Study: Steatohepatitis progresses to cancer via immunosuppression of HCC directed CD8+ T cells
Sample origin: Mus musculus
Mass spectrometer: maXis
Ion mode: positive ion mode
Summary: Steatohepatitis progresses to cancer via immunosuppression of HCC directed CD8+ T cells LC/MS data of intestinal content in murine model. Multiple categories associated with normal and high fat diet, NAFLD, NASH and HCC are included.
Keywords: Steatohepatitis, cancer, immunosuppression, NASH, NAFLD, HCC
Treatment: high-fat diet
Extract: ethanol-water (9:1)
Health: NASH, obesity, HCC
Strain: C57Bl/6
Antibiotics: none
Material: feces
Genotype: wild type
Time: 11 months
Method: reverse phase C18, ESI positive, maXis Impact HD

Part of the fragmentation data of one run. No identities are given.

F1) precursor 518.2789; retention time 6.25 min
323.1621: 61
355.2561: 83
374.2838: 56
395.2211: 298
396.2267: 65
413.2356: 857
414.2400: 150
429.2299: 66
431.2442: 334
432.2466: 146
449.2570: 594
450.2642: 145
467.2689: 438
495.2616: 999
496.2625: 301
497.2612: 74
498.9934: 56
515.3228: 70

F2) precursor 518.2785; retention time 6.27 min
279.2179: 48
355.2571: 60
373.2617: 45
391.2789: 49
395.2260: 107
413.2339: 414
414.2359: 108
415.2890: 46
429.2411: 49
431.2468: 216
432.2520: 110
449.2558: 212
450.2706: 54
467.2691: 280
495.2617: 999
496.2651: 102
497.2636: 48
498.9995: 67

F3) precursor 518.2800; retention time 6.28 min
115.9674: 124
144.0955: 92
323.6828: 100
395.2195: 272
413.2339: 612
431.2493: 263
449.2514: 275
449.9966: 124
464.7521: 95
467.2648: 183
467.3024: 127
481.0929: 130
493.2331: 180
495.2646: 999
497.2944: 109
498.4984: 133
513.2713: 157
515.2957: 130

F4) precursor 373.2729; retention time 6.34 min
95.0870: 178
119.0875: 191
121.1026: 289
145.0999: 541
153.0911: 204
157.0987: 182
195.1423: 386
215.1793: 200
233.1513: 178
309.2557: 728
310.2601: 249
317.6918: 204
354.2537: 204
355.2647: 897
356.2570: 240
357.2748: 502
371.2493: 191
373.2757: 999

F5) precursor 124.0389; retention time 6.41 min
119.0143: 47
124.0386: 999

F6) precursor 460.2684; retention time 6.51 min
119.0840: 999
120.0879: 62
135.0787: 299
136.0836: 91
185.0544: 56
193.9853: 58
214.9330: 63
281.1411: 176
285.2089: 55
312.1639: 67
384.8694: 62
394.1595: 56
403.2102: 55
415.2147: 554
415.2549: 58
416.2122: 121
436.9757: 60
460.2655: 259

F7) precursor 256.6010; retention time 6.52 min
149.0529: 140
161.0765: 344
169.0686: 172
178.0978: 145
184.0859: 172
215.1224: 199
216.9873: 181
224.0825: 136
224.1238: 863
225.1300: 140
233.1312: 999
234.1381: 208
239.1537: 176
241.0793: 136
242.1405: 235
244.0591: 136
245.0858: 140
247.9401: 194

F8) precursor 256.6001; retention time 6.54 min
125.0978: 126
131.0018: 78
141.9604: 103
166.9768: 171
179.0152: 84
191.9664: 142
200.9907: 91
205.1003: 91
206.0950: 87
213.9117: 100
215.0558: 103
224.1237: 323
230.1440: 91
233.1297: 999
238.1398: 84
244.1355: 107
244.9923: 110
252.9425: 78

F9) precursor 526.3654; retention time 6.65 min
121.1057: 94
130.9993: 84
135.1201: 76
142.0267: 999
143.0346: 94
144.0251: 71
147.1153: 71
159.1176: 102
161.1147: 73
197.1018: 89
256.2181: 84
284.2483: 92
367.3410: 186
368.3553: 73
381.9275: 76
487.3274: 81
491.5406: 84
524.4787: 113

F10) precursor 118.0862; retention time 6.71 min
80.0011: 95
118.0858: 999

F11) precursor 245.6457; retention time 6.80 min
83.0816: 293
95.0266: 253
105.0457: 273
109.1003: 493
119.0886: 460
146.1086: 186
154.0628: 206
163.1129: 213
169.0850: 246
178.0944: 193
180.0816: 213
181.0575: 206
205.0479: 173
207.1224: 193
225.1337: 739
229.1478: 226
232.8377: 193
234.1407: 999

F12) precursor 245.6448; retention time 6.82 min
81.0735: 110
83.0833: 305
107.0876: 176
124.0876: 158
147.1177: 110
164.0771: 114
184.0925: 129
190.0324: 121
192.0748: 125
201.1679: 118
204.1152: 121
207.1220: 165
216.1261: 338
225.1331: 999
226.1360: 147
234.1351: 782
239.9963: 132
244.1366: 151

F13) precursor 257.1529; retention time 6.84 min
83.0865: 53
107.0853: 105
147.1171: 47
206.1163: 61
207.1275: 69
216.1275: 125
217.0735: 54
225.1316: 546
233.1296: 244
234.1356: 999
235.1392: 75
237.1165: 78
237.1433: 98
243.1454: 76
245.1466: 64
246.1480: 652
255.1516: 52
257.1540: 112

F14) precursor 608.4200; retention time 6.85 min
339.2733: 105
357.2786: 848
395.2306: 190
410.7578: 100
411.2661: 148
412.2781: 129
413.2333: 244
414.2461: 107
429.2286: 137
431.2458: 373
432.2487: 83
447.2380: 90
448.2405: 76
449.2594: 238
450.2578: 105
465.2453: 109
605.3671: 98
608.4186: 999

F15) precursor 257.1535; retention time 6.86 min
81.0709: 182
109.1044: 291
133.0977: 166
135.0547: 182
169.0641: 193
170.0785: 198
175.1067: 172
175.1499: 166
206.1150: 203
210.7993: 219
225.0775: 187
225.1296: 624
233.1294: 905
234.1357: 843
245.1401: 203
246.1439: 999
247.9492: 187
253.0990: 193

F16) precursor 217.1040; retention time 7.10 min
98.9746: 80
107.0555: 177
133.9285: 93
135.9321: 53
146.9964: 159
151.9369: 53
163.9214: 115
185.0101: 97
187.1026: 181
194.0349: 124
195.0184: 243
200.0238: 53
201.1160: 71
212.9907: 97
217.1038: 999

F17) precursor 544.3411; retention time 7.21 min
124.9985: 91
184.0726: 999
185.0779: 89
344.0192: 27
384.2191: 29
405.8691: 29
422.5026: 27
440.1951: 28
445.2425: 34
460.1287: 27
477.3280: 29
498.4537: 27
498.4966: 56
507.4762: 28
519.0108: 46
526.5185: 48
526.9966: 41
544.3447: 663

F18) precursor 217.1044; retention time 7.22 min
98.0978: 206
130.9971: 142
133.9277: 186
134.9320: 162
151.9381: 206
159.0029: 78
167.0159: 118
170.1543: 88
174.9545: 220
176.9585: 127
177.0221: 127
185.9617: 118
192.9051: 98
192.9757: 113
192.9997: 103
199.9351: 118
211.2132: 166
217.1049: 999

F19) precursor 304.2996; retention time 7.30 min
91.0551: 191
107.9575: 49
158.9547: 50
169.0390: 50
173.0246: 67
173.9299: 44
191.0712: 54
212.2399: 138
213.0443: 40
219.0943: 52
247.8923: 54
247.9433: 64
258.0871: 59
259.1443: 54
261.2233: 87
284.3036: 54
302.3068: 84
304.2973: 999

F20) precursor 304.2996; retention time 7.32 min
81.0700: 106
91.0554: 173
140.9053: 86
172.9504: 86
184.0725: 192
208.1152: 109
212.1801: 96
212.2339: 221
215.1058: 106
223.0473: 86
223.1281: 90
229.0770: 93
239.0908: 83
245.0316: 109
283.1766: 144
292.0183: 112
302.3066: 93
304.3029: 999

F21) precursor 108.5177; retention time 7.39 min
78.0078: 357
85.0066: 335
86.0086: 190
87.0049: 999
96.0043: 262
97.0114: 204
97.9532: 146
98.0135: 241
100.0151: 306

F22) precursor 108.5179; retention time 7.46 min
86.0091: 566
87.0053: 999
95.0123: 309
98.0158: 855

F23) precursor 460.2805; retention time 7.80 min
119.0825: 64
124.1152: 64
154.9450: 75
165.0917: 64
166.0900: 69
178.9738: 62
209.9405: 69
267.2889: 73
273.9684: 57
325.1508: 57
347.1915: 57
357.3572: 64
399.2222: 88
417.2329: 354
419.7510: 62
423.0605: 66
435.2488: 71
460.2852: 999

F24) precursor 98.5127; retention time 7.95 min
86.0083: 316
87.0074: 999
88.0253: 255
93.0031: 163
96.0105: 367
97.0106: 347

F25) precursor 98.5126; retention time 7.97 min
86.0043: 493
87.0061: 999
88.0256: 419
96.0118: 456
97.0095: 679

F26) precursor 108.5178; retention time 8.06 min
93.0234: 849
96.0118: 824
98.0153: 999
105.0315: 649
106.0139: 674

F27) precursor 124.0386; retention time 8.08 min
99.9447: 54
107.0589: 48
114.9645: 26
115.9377: 48
115.9647: 58
116.9740: 70
124.0375: 999

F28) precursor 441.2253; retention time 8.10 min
125.1345: 999
131.9258: 576
163.0155: 711
174.9663: 525
181.0511: 491
204.0004: 576
241.9970: 525
267.2156: 576
312.8384: 474
342.2526: 576
344.1608: 559
384.1459: 576
397.7489: 559
398.0042: 474
417.1538: 593
419.2546: 440
429.1644: 474
430.2124: 440

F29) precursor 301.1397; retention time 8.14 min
109.0938: 113
112.0250: 117
131.9307: 105
147.1168: 156
161.0585: 101
171.1350: 101
193.0560: 140
195.0250: 113
198.0859: 172
216.9791: 133
219.1063: 133
251.1343: 101
259.1314: 109
260.9707: 191
283.1641: 125
295.8615: 109
299.2420: 113
301.1376: 999

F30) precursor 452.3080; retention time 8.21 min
121.0996: 62
123.1162: 80
130.0527: 52
135.1150: 57
162.0242: 145
167.1013: 52
179.1758: 52
180.0324: 235
280.3008: 584
281.3000: 230
298.3172: 75
298.3661: 52
309.1998: 56
378.2686: 67
435.3180: 56
437.3468: 114
441.3302: 56
452.3121: 999

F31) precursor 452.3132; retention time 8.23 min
130.0487: 81
133.0930: 87
138.0248: 92
158.9400: 79
162.0137: 134
180.0415: 79
241.1883: 84
252.8324: 79
280.2982: 771
298.3099: 336
299.3189: 139
303.1013: 92
340.7494: 92
344.9226: 81
359.0935: 94
378.2678: 139
433.2975: 81
452.3159: 999

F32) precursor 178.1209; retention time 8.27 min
114.9598: 37
118.9702: 47
119.0536: 183
120.0537: 97
122.1208: 42
130.9856: 30
133.9506: 55
135.9258: 74
137.1105: 64
137.9255: 45
153.9436: 104
155.9298: 57
155.9702: 67
171.9504: 27
178.1205: 999

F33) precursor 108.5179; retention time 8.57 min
87.0036: 123
89.5108: 81
90.9038: 64
96.0088: 90
98.5135: 999
100.3216: 64

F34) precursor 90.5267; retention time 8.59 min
78.0004: 250
79.0182: 386
86.9660: 159
87.0053: 999
88.0081: 230
88.0259: 152

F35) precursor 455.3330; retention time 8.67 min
93.0687: 71
109.1020: 63
133.1005: 76
162.9451: 68
194.0481: 61
211.1622: 63
212.9977: 66
219.9514: 101
272.0854: 66
278.1150: 89
298.0995: 61
346.8164: 66
352.0396: 61
376.9610: 89
395.2318: 63
413.7953: 86
414.2232: 61
455.3333: 999

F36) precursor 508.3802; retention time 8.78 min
86.0961: 99
104.1072: 155
125.0009: 158
131.0883: 109
181.0225: 130
184.0763: 192
231.1389: 90
264.2021: 155
293.9803: 96
339.2059: 96
368.7663: 112
403.8239: 124
429.3358: 90
442.7377: 96
471.2281: 102
485.2472: 99
506.3514: 171
508.3753: 999

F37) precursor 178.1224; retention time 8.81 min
119.0544: 143
135.9304: 153
137.9183: 143
150.0209: 115
154.9417: 96
166.0242: 72
178.1246: 999

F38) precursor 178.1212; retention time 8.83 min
119.0013: 65
119.0496: 334
130.9251: 69
135.9255: 120
139.9929: 131
153.9337: 69
154.9341: 84
166.9785: 87
167.0238: 80
178.1216: 999

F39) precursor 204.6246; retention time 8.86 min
121.1044: 46
130.9988: 323
133.0056: 171
135.1145: 66
148.9214: 69
149.0124: 254
149.0754: 40
163.1465: 89
167.0217: 145
178.8954: 69
184.1128: 82
185.8875: 112
189.9763: 109
192.9844: 49
193.0718: 56
193.1193: 999
193.8563: 53
202.1234: 175

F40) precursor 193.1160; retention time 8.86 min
80.0585: 846
107.0666: 820
130.9988: 487
132.1016: 512
133.0076: 512
146.9982: 512
149.0108: 640
150.0130: 692
150.9595: 538
154.0067: 743
158.0156: 615
164.9889: 359
167.0237: 461
176.9696: 538
185.0599: 999
193.1144: 487

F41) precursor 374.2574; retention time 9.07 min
79.0572: 26
81.0697: 63
109.0984: 25
112.0294: 59
131.0006: 90
149.0108: 70
167.0227: 24
197.1170: 29
206.1299: 49
223.0465: 61
243.1418: 77
263.2360: 82
264.2376: 27
319.1928: 43
337.2024: 233
338.2074: 36
355.2131: 44
374.2563: 999

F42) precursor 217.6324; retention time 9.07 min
93.0700: 45
95.0832: 60
97.1017: 45
112.9925: 49
121.1042: 79
123.1152: 79
131.0015: 586
133.0981: 60
149.0105: 321
151.0063: 46
165.1655: 49
167.0211: 221
185.0383: 64
187.8056: 50
197.1195: 999
197.9439: 45
206.0719: 47
206.1246: 870

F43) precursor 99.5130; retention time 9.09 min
77.9974: 174
87.0057: 999
87.9991: 128
89.0372: 302
96.0124: 715
97.0098: 266

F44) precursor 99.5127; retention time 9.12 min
74.9381: 89
87.0036: 999
87.0581: 111
88.0033: 259
88.0349: 106
89.0028: 123
96.0004: 136
96.0112: 174
97.0092: 485
98.0004: 94

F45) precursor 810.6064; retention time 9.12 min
86.0973: 27
171.1250: 22
184.0725: 999
185.0745: 46
337.1573: 21
810.6005: 244

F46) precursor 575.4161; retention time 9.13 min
128.0139: 39
131.9457: 40
137.0976: 40
221.9055: 53
248.8070: 38
263.1941: 72
305.9990: 42
457.2406: 39
485.8131: 40
487.2628: 40
497.1745: 50
519.2303: 39
526.5118: 39
529.7753: 45
531.7401: 40
572.3903: 50
573.3647: 52
575.4120: 999

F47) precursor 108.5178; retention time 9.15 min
86.0072: 108
87.0055: 666
87.9972: 274
96.0105: 999
106.0185: 255

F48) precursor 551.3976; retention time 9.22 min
123.1170: 34
131.0006: 41
149.0100: 61
197.1219: 66
206.1261: 84
243.1409: 50
319.1964: 97
320.2018: 31
337.2072: 166
337.2729: 33
346.2203: 34
374.2589: 999
374.7603: 404
375.2655: 90
393.2302: 30
397.6782: 31
527.9871: 30
551.3946: 232

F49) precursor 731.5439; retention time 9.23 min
125.0014: 66
147.1125: 67
184.0254: 39
184.0747: 999
185.0733: 67
261.2200: 39
309.2987: 38
311.3045: 49
339.2877: 70
340.2959: 50
351.1419: 38
364.2584: 42
377.2674: 558
378.2681: 82
451.7376: 35
463.1282: 43
561.4871: 35
590.5729: 36

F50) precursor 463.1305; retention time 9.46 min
114.9544: 177
118.9159: 145
152.9768: 141
167.0549: 291
184.9489: 263
205.0310: 173
223.0605: 999
225.0432: 372
226.0448: 213
240.1048: 173
281.0582: 182
297.0826: 331
299.0661: 599
300.0593: 209
312.3244: 164
335.1883: 159
371.1133: 200
452.7118: 150

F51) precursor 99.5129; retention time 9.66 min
87.0045: 158
90.9470: 165
96.0066: 237
97.0112: 999

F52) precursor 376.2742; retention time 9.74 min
83.0813: 21
95.0830: 22
109.1037: 31
112.0294: 138
121.1009: 19
131.0034: 39
135.1147: 57
149.0135: 75
222.2023: 18
223.0474: 84
244.1478: 90
265.2507: 26
321.2117: 44
339.2173: 256
339.2856: 23
340.2242: 117
357.2262: 75
376.2738: 999

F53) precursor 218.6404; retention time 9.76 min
84.0910: 69
95.0841: 90
97.1033: 98
109.1000: 271
121.1017: 93
123.1206: 80
131.0031: 632
135.1202: 98
137.1337: 93
149.0129: 500
167.0205: 457
172.0179: 80
207.1324: 999
209.1309: 85
216.1311: 77
217.0581: 85
217.1055: 274
217.1346: 96

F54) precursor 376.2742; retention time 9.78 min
95.0853: 42
112.0288: 319
149.0104: 84
165.1243: 44
173.0247: 44
184.8822: 62
207.1283: 52
223.0521: 240
235.1108: 62
244.1481: 115
265.2529: 42
321.2148: 130
335.0179: 45
339.1792: 62
339.2195: 212
357.2219: 52
374.2264: 50
376.2744: 999

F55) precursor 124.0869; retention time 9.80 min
83.0624: 54
100.0322: 63
103.0134: 79
109.0147: 69
115.9646: 98
116.9772: 44
124.0883: 999

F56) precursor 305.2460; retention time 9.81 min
79.0521: 102
91.0527: 110
107.9678: 102
109.1038: 114
117.0734: 174
119.0788: 114
143.0894: 114
147.1134: 110
193.1032: 131
193.1208: 212
205.1887: 114
207.1374: 102
231.8692: 110
233.0079: 127
250.1835: 135
274.1682: 152
281.9101: 110
305.2505: 999

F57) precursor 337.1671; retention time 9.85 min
109.1009: 61
157.0161: 114
163.1495: 55
167.0016: 62
174.9899: 120
177.0209: 53
182.9965: 74
185.0156: 86
189.0031: 165
201.0028: 112
213.0333: 53
225.0427: 91
239.0585: 55
241.0649: 58
245.0455: 58
319.1912: 62
335.1588: 126
337.1648: 999

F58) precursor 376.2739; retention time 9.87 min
121.1019: 42
130.9994: 53
149.0121: 155
207.1333: 44
247.2424: 63
265.2510: 196
266.2598: 47
321.2084: 132
335.1715: 53
339.2200: 224
339.2892: 152
340.2221: 42
340.2910: 48
357.2292: 101
357.2974: 120
358.2408: 46
358.3041: 82
376.2715: 999

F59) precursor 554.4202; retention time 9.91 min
112.0298: 23
131.0005: 32
149.0114: 69
167.0235: 22
223.0478: 36
244.1498: 147
321.2032: 23
339.2199: 337
339.2867: 23
340.2268: 29
357.2255: 35
376.2743: 999
376.7756: 400
377.2770: 104
377.7757: 27
395.2498: 52
413.2594: 26
554.4215: 197

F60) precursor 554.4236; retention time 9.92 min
206.8866: 118
244.1540: 336
283.0500: 132
321.2054: 123
339.2229: 287
339.2935: 187
341.2387: 115
357.2245: 109
376.2739: 999
376.7793: 433
377.2766: 256
395.2545: 126
413.2201: 109
426.8167: 135
528.9953: 103
551.3412: 175
552.3701: 144
554.4177: 267

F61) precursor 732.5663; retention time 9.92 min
86.0961: 33
125.0002: 86
184.0732: 999
185.0764: 29
339.2225: 21
339.2832: 20
376.2735: 62
376.7680: 25
379.2821: 778
380.2881: 152
554.4185: 25

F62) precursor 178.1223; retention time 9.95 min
119.0253: 56
119.0483: 336
135.0394: 56
135.9224: 76
153.9348: 121
155.9309: 56
155.9732: 42
156.9662: 71
159.0045: 56
169.9901: 51
171.9375: 65
178.1199: 999

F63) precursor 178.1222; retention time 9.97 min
91.0545: 42
94.8994: 58
134.0103: 58
136.0747: 63
137.0741: 63
137.9238: 38
137.9636: 65
148.1040: 42
167.0397: 72
178.1203: 999

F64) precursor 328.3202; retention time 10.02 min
86.1056: 124
119.9715: 121
126.0203: 98
126.9663: 75
166.9286: 98
209.0546: 79
230.8908: 106
235.8963: 87
237.1143: 128
245.8517: 121
262.8960: 75
267.1644: 94
282.9138: 136
288.0114: 87
304.9305: 94
310.3084: 211
326.1973: 75
328.3179: 999

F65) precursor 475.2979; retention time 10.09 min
101.0757: 136
180.9582: 94
197.0040: 101
224.8609: 130
251.0460: 950
252.0599: 126
307.1067: 659
308.1143: 282
347.3084: 104
363.1700: 999
364.1666: 159
413.2977: 97
415.3648: 110
419.0975: 97
419.2369: 649
420.2380: 126
455.6513: 97
475.3000: 834

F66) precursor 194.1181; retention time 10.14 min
79.0540: 69
100.9751: 69
135.0464: 531
153.9565: 40
194.1157: 999

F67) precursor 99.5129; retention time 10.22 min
87.0071: 354
87.9779: 186
88.0248: 310
89.0005: 274
90.0095: 239
97.0098: 999
97.8963: 150
98.0076: 239

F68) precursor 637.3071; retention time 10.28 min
200.1846: 65
227.0480: 108
278.9935: 74
300.2265: 70
313.2748: 76
337.0208: 308
338.0242: 118
393.0879: 122
525.1825: 293
526.1900: 76
581.2401: 369
582.2377: 211
582.2775: 101
583.2491: 93
598.3094: 65
622.4659: 61
635.4034: 53
637.3045: 999

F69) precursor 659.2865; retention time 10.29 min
201.1638: 95
202.1657: 88
300.9572: 110
312.0389: 99
341.2398: 110
369.8384: 92
382.3575: 92
397.2172: 118
456.3838: 107
514.8885: 88
526.1859: 88
593.9575: 132
605.2068: 95
607.7571: 118
611.4152: 107
656.4400: 118
656.5521: 103
659.2827: 999

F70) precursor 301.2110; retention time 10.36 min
75.9299: 115
119.0878: 67
163.0372: 120
212.0958: 75
240.2433: 84
247.2435: 102
257.2447: 84
258.2512: 75
276.2004: 111
281.2064: 129
282.2876: 84
284.2596: 173
285.1403: 102
301.2093: 999

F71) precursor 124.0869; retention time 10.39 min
123.0539: 44
123.0917: 300
123.9635: 44
124.0379: 479
124.0864: 999

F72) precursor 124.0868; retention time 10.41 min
115.9631: 36
124.0875: 999

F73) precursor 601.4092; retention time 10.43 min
117.0932: 109
123.0519: 134
137.1325: 127
181.0492: 594
184.0710: 166
205.1237: 119
277.2204: 235
303.1929: 384
304.2009: 141
321.2077: 999
322.2135: 195
425.2774: 123
426.9414: 119
435.8007: 112
483.3679: 119
539.2761: 174
560.4282: 148
599.3519: 134

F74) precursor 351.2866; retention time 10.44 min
115.9573: 95
158.9682: 173
173.0972: 99
179.1013: 107
189.8732: 103
292.2191: 140
304.8192: 78
306.6947: 53
307.2675: 58
310.1552: 123
332.6947: 103
349.1232: 127
349.1855: 90
351.2841: 999
